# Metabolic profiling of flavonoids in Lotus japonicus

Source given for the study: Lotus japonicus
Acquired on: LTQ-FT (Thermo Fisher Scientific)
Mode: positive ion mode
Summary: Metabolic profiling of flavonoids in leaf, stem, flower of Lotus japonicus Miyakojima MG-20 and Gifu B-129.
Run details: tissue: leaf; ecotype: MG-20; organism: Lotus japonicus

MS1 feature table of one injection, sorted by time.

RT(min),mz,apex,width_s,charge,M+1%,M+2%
39.02,536.2663,2.0e4,9,1,26,-
39.02,926.2820,2.0e4,12,-,-,-
39.03,609.2212,2.5e4,9,1,27,-
39.05,495.1862,5.4e4,8,-,-,-
39.05,250.2104,5.2e4,6,-,-,-
39.05,950.4511,4.2e4,25,-,-,-
39.06,490.2307,8.4e4,10,1,20,-
39.06,775.2469,2.8e4,8,-,-,-
39.06,591.1810,1.5e4,18,-,-,-
39.08,395.2059,2.7e4,8,-,-,-
39.08,298.0933,2.6e4,6,-,-,-
39.09,427.0312,1.8e4,20,-,-,-
39.11,880.1385,2.6e4,14,1,32,-
39.12,889.3456,6.7e4,20,1,51,-
39.12,561.1273,3.3e4,10,-,-,-
39.12,378.0311,2.9e4,62,-,-,-
39.12,303.0488,2.7e4,8,-,-,-
39.12,616.0503,2.2e4,16,-,-,-
39.12,1159.1990,2.0e4,13,1,81,-
39.14,250.2104,5.6e4,10,-,-,-
39.14,903.1026,4.3e4,12,1,41,-
39.14,417.0399,4.0e4,22,-,-,-
39.14,894.0997,2.4e4,14,-,-,-
39.14,300.0404,2.3e4,17,-,-,-
39.14,289.0775,1.9e4,12,-,-,-
39.14,1000.6950,1.7e4,9,-,-,-
39.14,841.1887,1.6e4,7,-,-,-
39.16,860.1622,6.3e4,9,2,73,-
39.16,879.1351,6.3e4,15,-,-,-
39.16,627.0367,5.8e4,14,1,25,-
39.16,440.0704,5.5e4,16,1,15,-
39.16,298.0934,3.4e4,4,-,-,-
39.16,427.1046,2.2e4,10,-,-,-
39.16,614.0390,1.6e4,20,-,-,-
39.17,615.0469,7.2e4,15,-,-,-
39.17,895.1080,6.3e4,13,1,36,-
39.17,885.1527,4.1e4,15,1,41,-
39.17,261.1320,4.0e4,8,-,-,-
39.17,907.0979,1.5e4,13,1,51,-
39.19,284.2079,3.0e4,4,-,-,-
39.19,623.1027,2.3e4,15,-,-,-
39.19,905.0986,2.2e4,12,-,-,-
39.19,1090.4822,2.1e4,13,2,73,-
39.19,883.1580,1.8e4,11,-,-,-
39.20,272.1925,8.5e4,18,-,-,-
39.20,599.0746,6.1e4,18,1,28,-
39.20,425.0342,2.8e4,22,-,-,-
39.20,605.0918,2.6e4,19,-,-,-
39.20,951.4541,2.5e4,23,-,-,-
39.20,298.0935,2.5e4,5,-,-,-
39.20,533.1318,1.7e4,10,-,-,-
39.22,305.1584,3.0e4,55,-,-,-
39.22,581.1042,2.9e4,13,-,-,-
39.22,440.5720,2.5e4,14,2,32,-
39.22,376.0132,1.9e4,22,1,25,-
39.23,349.1848,1.7e4,118,-,-,-
39.23,823.2692,1.5e4,10,-,-,-
39.25,950.9532,5.0e4,24,-,-,-
39.25,689.2836,4.0e4,8,1,30,-
39.25,712.1840,1.6e4,7,-,-,-
39.26,261.1319,3.6e4,7,-,-,-
39.28,536.2665,2.9e4,8,-,-,-
39.29,250.2104,5.2e4,18,-,-,-
39.29,711.1811,2.9e4,13,-,-,-
39.29,896.1337,1.7e4,11,-,-,-
39.31,806.7210,2.3e4,8,-,-,-
39.31,1008.2771,2.2e4,7,-,-,-
39.31,896.2455,2.1e4,9,-,-,-
39.31,497.2016,1.8e4,7,-,-,-
39.31,1008.1522,1.7e4,9,-,-,-
39.33,267.2371,3.9e4,7,-,-,-
39.34,295.2684,6.2e4,8,-,-,-
39.34,475.2198,2.1e4,8,-,-,-
39.34,1008.0267,1.8e4,7,-,-,-
39.36,252.2180,9.0e4,8,-,-,-
39.42,973.2692,7.8e4,20,-,-,-
39.42,972.8934,5.2e4,19,-,-,-
39.42,864.9053,5.1e4,19,-,-,-
39.42,267.2370,3.8e4,8,-,-,-
39.42,609.2692,2.0e4,66,-,-,-
39.44,778.7157,6.9e4,20,-,-,-
39.44,865.3511,5.7e4,18,-,-,-
39.44,778.4150,2.8e4,10,-,-,-
39.45,778.5151,4.8e4,18,2,74,-
39.45,1112.1646,3.5e4,15,-,-,-
39.45,779.1165,2.9e4,7,-,-,-
39.45,973.7707,1.9e4,9,-,-,-
39.46,973.3947,6.3e4,19,-,-,-
39.46,973.5201,4.6e4,19,-,-,-
39.46,865.4623,4.4e4,20,-,-,-
39.46,864.7942,3.2e4,17,-,-,-
39.46,973.6451,3.0e4,13,-,-,-
39.48,252.2180,9.4e4,12,-,-,-
39.48,865.1281,8.2e4,21,-,-,-
39.48,778.9163,4.4e4,24,-,-,-
39.48,1112.3083,2.8e4,12,-,-,-
39.48,1111.7352,2.8e4,11,1,31,-
39.50,973.1441,9.8e4,20,-,-,-
39.50,865.0168,9.0e4,18,-,-,-
39.50,778.6153,6.7e4,17,-,-,-
